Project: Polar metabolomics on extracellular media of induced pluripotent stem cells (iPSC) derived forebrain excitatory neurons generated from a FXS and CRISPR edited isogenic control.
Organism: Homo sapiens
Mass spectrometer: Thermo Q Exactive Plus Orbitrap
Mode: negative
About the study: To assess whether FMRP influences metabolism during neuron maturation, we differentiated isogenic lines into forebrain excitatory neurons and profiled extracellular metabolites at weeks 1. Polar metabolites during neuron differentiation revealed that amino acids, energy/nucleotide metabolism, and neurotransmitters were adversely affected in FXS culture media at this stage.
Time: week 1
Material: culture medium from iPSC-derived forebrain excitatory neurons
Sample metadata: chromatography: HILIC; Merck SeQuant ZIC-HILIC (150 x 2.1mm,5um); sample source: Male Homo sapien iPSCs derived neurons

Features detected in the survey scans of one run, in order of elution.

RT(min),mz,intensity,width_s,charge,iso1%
6.82,508.164,3.7e4,9,-,-
6.82,403.173,3.0e4,11,1,17
6.84,165.091,8.8e4,93,-,-
6.84,333.077,6.2e4,9,1,7
6.84,151.039,6.1e4,6,-,-
6.84,132.867,5.6e4,17,-,-
6.84,220.101,5.5e4,5,-,-
6.84,248.079,4.7e4,4,-,-
6.84,236.024,4.5e4,9,-,-
6.84,335.110,3.2e4,20,1,21
6.86,391.155,2.6e5,13,1,18
6.86,354.032,2.1e5,13,1,13
6.86,163.039,1.7e5,14,-,-
6.86,119.072,1.6e5,16,-,-
6.86,138.022,1.1e5,11,-,-
6.86,119.049,8.7e4,10,-,-
6.86,150.055,8.0e4,11,-,-
6.86,139.006,7.8e4,72,-,-
6.86,223.039,6.7e4,16,-,-
6.86,203.051,6.4e4,9,-,-
6.86,427.087,5.6e4,11,1,18
6.86,192.066,4.7e4,6,-,-
6.86,238.025,4.6e4,7,-,-
6.86,132.091,4.5e4,17,-,-
6.86,317.100,4.4e4,16,-,-
6.86,594.211,4.4e4,13,1,30
6.86,236.105,4.2e4,33,-,-
6.86,608.163,3.5e4,11,1,23
6.86,411.125,3.4e4,4,-,-
6.86,260.079,3.3e4,4,-,-
6.88,405.105,1.6e5,14,-,-
6.88,420.159,9.5e4,13,1,16
6.88,114.043,8.9e4,7,-,-
6.88,389.143,8.5e4,9,1,37
6.88,586.180,7.2e4,11,1,28
6.88,134.060,5.4e4,19,-,-
6.88,77.968,5.1e4,19,-,-
6.88,107.049,4.6e4,7,-,-
6.89,522.183,4.8e4,13,1,25
6.91,115.052,2.8e5,9,-,-
6.91,172.108,1.4e5,16,-,-
6.91,116.034,5.6e4,6,-,-
6.91,215.056,5.0e4,43,-,-
6.91,172.051,4.9e4,7,-,-
6.91,399.098,4.8e4,7,-,-
6.91,168.041,3.6e4,6,-,-
6.91,622.212,5.5e4,13,1,29
6.93,117.019,1.3e5,6,-,-
6.93,94.003,1.2e5,9,-,-
6.93,138.030,1.1e5,22,-,-
6.93,148.062,1.1e5,7,-,-
6.93,211.073,1.0e5,43,-,-
6.93,143.035,9.0e4,7,-,-
6.93,103.998,8.3e4,44,-,-
6.93,185.046,8.0e4,20,-,-
6.93,151.062,7.9e4,23,-,-
6.93,180.077,7.7e4,10,-,-
6.93,182.046,7.5e4,24,-,-
6.93,137.046,7.3e4,7,-,-
6.93,104.024,7.2e4,6,-,-
6.93,115.014,7.1e4,17,-,-
6.93,251.105,7.0e4,4,-,-
6.93,153.030,6.7e4,4,-,-
6.93,162.030,6.5e4,58,-,-
6.93,212.057,6.5e4,17,-,-
6.93,118.003,6.4e4,7,-,-
6.93,98.035,5.5e4,9,-,-
6.93,158.054,5.3e4,10,-,-
6.93,141.066,5.1e4,19,-,-
6.93,126.030,5.0e4,6,-,-
6.93,84.019,4.5e4,6,-,-
6.93,192.077,4.2e4,17,-,-
6.93,221.067,3.8e4,4,-,-
6.93,100.003,3.6e4,7,-,-
6.93,228.053,2.9e4,7,-,-
6.93,238.095,2.4e5,3,-,-
6.93,497.173,2.2e5,6,1,22
6.93,454.198,1.6e5,3,-,-
6.93,476.180,1.2e5,4,-,-
6.93,239.087,1.1e5,4,-,-
6.93,440.148,8.2e4,6,-,-
6.93,411.057,6.8e4,6,-,-
6.93,448.180,4.7e4,6,-,-
6.93,399.088,3.3e4,6,-,-
6.95,154.098,2.4e5,16,-,-
6.95,217.096,2.1e5,14,-,-
6.95,165.018,7.9e4,67,-,-
6.95,116.075,7.2e4,17,-,-
6.95,194.905,6.0e4,33,-,-
6.95,130.929,5.5e4,37,-,-
6.95,106.048,4.8e4,6,-,-
6.95,143.070,4.5e4,36,-,-
6.95,406.108,4.4e4,14,-,-
6.96,390.065,4.3e4,13,-,-
6.98,441.137,5.8e4,13,-,-
7.00,558.216,7.2e4,14,1,23
7.00,433.205,5.6e4,7,-,-
7.00,427.187,5.3e4,16,-,-
7.00,116.066,5.2e4,23,-,-
7.00,203.051,3.8e4,7,-,-
7.00,167.107,3.7e4,20,-,-
7.00,316.024,3.0e4,6,-,-
7.03,140.985,3.2e4,17,-,-
7.05,238.081,2.0e5,15,-,-
7.05,135.044,1.5e5,42,-,-
7.05,117.019,1.4e5,7,-,-
7.05,146.054,1.3e5,24,-,-
7.05,147.030,1.0e5,26,-,-
7.05,100.984,7.0e4,40,-,-
7.05,115.029,6.8e4,36,-,-
7.05,215.068,6.0e4,27,-,-
7.05,119.043,5.2e4,26,-,-
7.05,260.063,5.2e4,11,-,-
7.05,97.003,5.1e4,12,-,-
7.05,79.029,5.0e4,16,-,-
7.05,187.098,4.8e4,10,-,-
7.05,308.013,4.7e4,11,-,-
7.05,106.044,3.8e4,13,-,-
7.05,126.030,3.7e4,12,-,-
7.05,117.055,3.1e4,7,-,-
7.05,137.071,3.1e4,13,-,-
7.05,119.975,2.9e4,12,-,-
7.10,76.003,9.1e4,14,-,-
7.10,240.871,4.2e4,31,-,-
7.10,123.030,3.5e4,10,-,-
7.10,237.871,3.1e4,16,-,-
7.10,278.074,3.0e4,14,-,-
7.10,343.123,3.0e4,13,-,-
7.12,117.019,1.2e5,6,-,-
7.12,114.018,9.3e4,13,-,-
7.12,195.067,4.4e4,9,-,-
7.12,124.039,4.2e4,32,-,-
7.12,115.003,4.1e4,26,-,-
7.12,129.018,3.4e4,22,-,-
7.15,342.120,1.8e5,12,-,-
7.15,173.957,5.3e4,12,-,-
7.15,151.039,5.2e4,36,-,-
7.15,130.081,3.8e4,6,-,-
7.15,82.960,3.1e4,9,-,-
7.17,162.959,1.2e5,16,-,-
7.17,172.097,9.5e4,42,-,-
7.17,94.040,3.9e4,16,-,-
7.17,130.050,3.9e4,24,-,-
7.17,298.130,3.4e4,12,-,-
7.17,291.016,3.0e4,15,-,-
7.19,90.970,2.3e5,86,-,-
7.19,156.942,6.9e4,17,-,-
7.19,90.932,5.4e4,17,-,-
7.19,222.098,4.8e4,10,-,-
7.19,187.073,4.4e4,7,-,-
7.19,160.070,3.9e4,14,-,-
7.19,222.915,3.7e4,14,-,-
7.19,180.041,3.0e4,6,-,-
7.19,106.036,2.9e4,7,-,-
7.19,187.081,2.9e4,10,-,-
7.22,228.932,6.4e4,15,-,-
7.22,220.007,5.9e4,12,-,-
7.22,180.957,5.6e4,13,-,-
7.22,162.055,4.2e4,22,-,-
7.22,140.965,3.8e4,13,-,-
7.22,246.981,3.2e4,8,-,-
7.22,78.966,3.2e4,16,-,-
7.22,155.045,3.1e4,6,-,-
7.22,196.935,3.0e4,6,-,-
7.24,74.992,1.2e5,33,-,-
7.24,122.966,5.1e4,16,-,-
7.24,206.046,4.9e4,13,-,-
7.24,71.012,3.7e4,29,-,-
7.24,158.060,3.5e4,17,-,-
7.24,144.019,3.3e4,9,-,-
7.24,148.961,3.0e4,7,-,-
7.27,164.038,1.3e5,9,-,-
7.29,123.901,4.4e4,22,-,-
7.29,185.154,3.3e4,10,-,-
7.31,73.028,8.7e4,108,-,-
7.31,143.035,7.2e4,10,-,-
7.31,221.104,4.3e4,7,-,-
7.31,238.085,3.5e4,10,-,-
7.31,72.008,3.4e4,7,-,-
7.31,241.121,3.0e4,4,-,-
7.31,95.060,3.0e4,12,-,-
7.34,172.051,6.7e4,10,-,-
7.34,170.046,6.1e4,14,-,-
7.34,163.112,5.7e4,36,-,-
7.34,117.045,5.7e4,13,-,-
7.34,219.088,5.6e4,9,-,-
7.34,197.083,5.5e4,12,-,-
7.34,172.070,5.2e4,13,-,-
7.34,157.086,5.0e4,88,-,-
7.34,164.065,4.8e4,37,-,-
7.34,131.043,4.3e4,17,-,-
7.34,224.013,4.3e4,6,-,-
7.34,174.030,4.2e4,7,-,-
7.34,212.057,4.2e4,10,-,-
7.34,94.040,4.1e4,9,-,-
7.34,257.819,4.0e4,6,-,-
7.34,231.100,3.7e4,6,-,-
7.34,142.916,3.7e4,10,-,-
7.34,255.822,3.5e4,6,-,-
7.34,122.054,3.4e4,7,-,-
